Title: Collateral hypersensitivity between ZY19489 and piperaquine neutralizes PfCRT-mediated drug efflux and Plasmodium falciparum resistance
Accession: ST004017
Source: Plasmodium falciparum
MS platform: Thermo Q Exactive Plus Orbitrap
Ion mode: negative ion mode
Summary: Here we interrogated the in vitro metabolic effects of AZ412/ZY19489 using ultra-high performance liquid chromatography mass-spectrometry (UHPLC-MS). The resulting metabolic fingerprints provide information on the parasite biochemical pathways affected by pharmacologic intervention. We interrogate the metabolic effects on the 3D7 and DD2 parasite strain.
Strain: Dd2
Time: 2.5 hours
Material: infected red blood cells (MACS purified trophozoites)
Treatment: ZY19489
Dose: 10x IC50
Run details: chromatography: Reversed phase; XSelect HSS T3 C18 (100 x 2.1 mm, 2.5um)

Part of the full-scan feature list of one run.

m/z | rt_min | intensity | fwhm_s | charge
184.985 | 14.02 | 5.0e5 | 3 | -
357.156 | 14.02 | 1.6e5 | 5 | 1
782.040 | 14.02 | 1.1e5 | 7 | 1
186.077 | 14.02 | 9.0e4 | 9 | -
372.903 | 14.03 | 5.0e5 | 19 | -
115.004 | 14.03 | 1.2e5 | 5 | -
246.956 | 14.03 | 1.1e5 | 5 | -
259.057 | 14.03 | 8.0e4 | 3 | -
288.967 | 14.03 | 7.8e4 | 5 | -
159.030 | 14.03 | 7.4e4 | 8 | -
282.098 | 14.03 | 6.6e4 | 5 | -
210.982 | 14.04 | 6.3e5 | 2 | -
138.971 | 14.04 | 4.4e5 | 2 | -
270.171 | 14.04 | 2.3e5 | 8 | 1
177.040 | 14.04 | 2.1e5 | 5 | -
350.907 | 14.04 | 1.2e5 | 5 | -
273.073 | 14.04 | 7.8e4 | 4 | -
248.951 | 14.04 | 7.1e4 | 8 | -
130.944 | 14.05 | 9.8e4 | 38 | -
117.019 | 14.05 | 8.8e4 | 9 | -
548.867 | 14.06 | 4.7e5 | 18 | -
191.056 | 14.06 | 1.5e5 | 8 | -
189.040 | 14.06 | 1.3e5 | 6 | -
350.872 | 14.06 | 1.2e5 | 3 | -
388.868 | 14.06 | 1.0e5 | 19 | -
156.943 | 14.06 | 9.2e4 | 7 | -
350.967 | 14.06 | 8.9e4 | 7 | -
564.832 | 14.06 | 8.6e4 | 16 | -
110.976 | 14.06 | 6.7e4 | 7 | -
209.059 | 14.06 | 6.7e4 | 9 | -
214.969 | 14.07 | 4.2e5 | 6 | -
199.957 | 14.07 | 3.8e5 | 9 | -
724.832 | 14.07 | 2.4e5 | 12 | -
710.835 | 14.07 | 2.2e5 | 9 | -
211.981 | 14.07 | 1.9e5 | 7 | -
202.949 | 14.07 | 1.8e5 | 8 | -
274.882 | 14.07 | 1.8e5 | 5 | -
290.968 | 14.07 | 1.7e5 | 6 | -
210.041 | 14.07 | 1.6e5 | 6 | -
305.069 | 14.07 | 1.5e5 | 5 | -
209.013 | 14.07 | 1.4e5 | 5 | -
168.981 | 14.07 | 1.1e5 | 5 | -
466.932 | 14.07 | 9.8e4 | 5 | -
174.627 | 14.07 | 9.8e4 | 10 | -
651.412 | 14.07 | 7.3e4 | 7 | -
152.986 | 14.07 | 7.1e4 | 9 | -
224.024 | 14.07 | 6.4e4 | 5 | -
534.871 | 14.08 | 6.0e5 | 8 | 1
209.986 | 14.08 | 4.4e5 | 5 | -
690.918 | 14.08 | 3.6e5 | 6 | 1
614.867 | 14.08 | 3.4e5 | 6 | -
254.104 | 14.08 | 2.7e5 | 6 | 1
739.394 | 14.08 | 2.3e5 | 6 | -
368.936 | 14.08 | 2.2e5 | 6 | -
213.972 | 14.08 | 1.2e5 | 8 | -
224.998 | 14.08 | 1.1e5 | 5 | -
285.019 | 14.08 | 1.0e5 | 5 | -
625.858 | 14.08 | 9.6e4 | 10 | -
378.913 | 14.08 | 7.6e4 | 6 | -
703.351 | 14.08 | 7.2e4 | 5 | -
790.832 | 14.09 | 5.1e5 | 6 | 1
357.910 | 14.09 | 4.5e5 | 6 | -
538.864 | 14.09 | 3.1e5 | 6 | -
579.797 | 14.09 | 2.9e5 | 12 | -
626.846 | 14.09 | 2.5e5 | 6 | -
378.965 | 14.09 | 2.1e5 | 4 | -
915.358 | 14.09 | 2.0e5 | 7 | -
966.795 | 14.09 | 1.4e5 | 6 | -
533.874 | 14.09 | 1.4e5 | 8 | -
384.903 | 14.09 | 9.9e4 | 5 | -
544.964 | 14.09 | 9.7e4 | 5 | -
542.856 | 14.09 | 9.0e4 | 6 | -
866.882 | 14.09 | 7.4e4 | 6 | -
367.939 | 14.09 | 6.8e4 | 6 | -
369.076 | 14.09 | 6.6e4 | 5 | -
890.791 | 14.09 | 6.4e4 | 4 | -
726.808 | 14.10 | 6.2e5 | 6 | 1
127.575 | 14.10 | 3.9e5 | 9 | -
712.879 | 14.10 | 2.3e5 | 6 | -
714.828 | 14.10 | 1.9e5 | 4 | -
902.772 | 14.10 | 1.8e5 | 5 | -
174.971 | 14.10 | 1.6e5 | 9 | -
450.882 | 14.10 | 1.6e5 | 6 | -
713.840 | 14.10 | 1.5e5 | 8 | -
368.999 | 14.10 | 1.3e5 | 6 | -
553.340 | 14.10 | 1.1e5 | 8 | -
802.810 | 14.10 | 1.1e5 | 5 | -
638.825 | 14.10 | 6.9e4 | 6 | -
174.940 | 14.11 | 4.1e5 | 7 | -
174.974 | 14.11 | 3.7e5 | 2 | -
827.376 | 14.11 | 2.5e5 | 6 | -
174.924 | 14.11 | 1.4e5 | 9 | -
174.989 | 14.11 | 1.4e5 | 9 | -
755.761 | 14.11 | 1.2e5 | 9 | -
951.903 | 14.11 | 1.2e5 | 6 | -
801.823 | 14.11 | 1.1e5 | 8 | -
462.861 | 14.11 | 7.0e4 | 8 | -
791.333 | 14.11 | 6.5e4 | 6 | 2
174.932 | 14.12 | 2.2e5 | 9 | -
477.338 | 14.12 | 7.2e4 | 8 | -
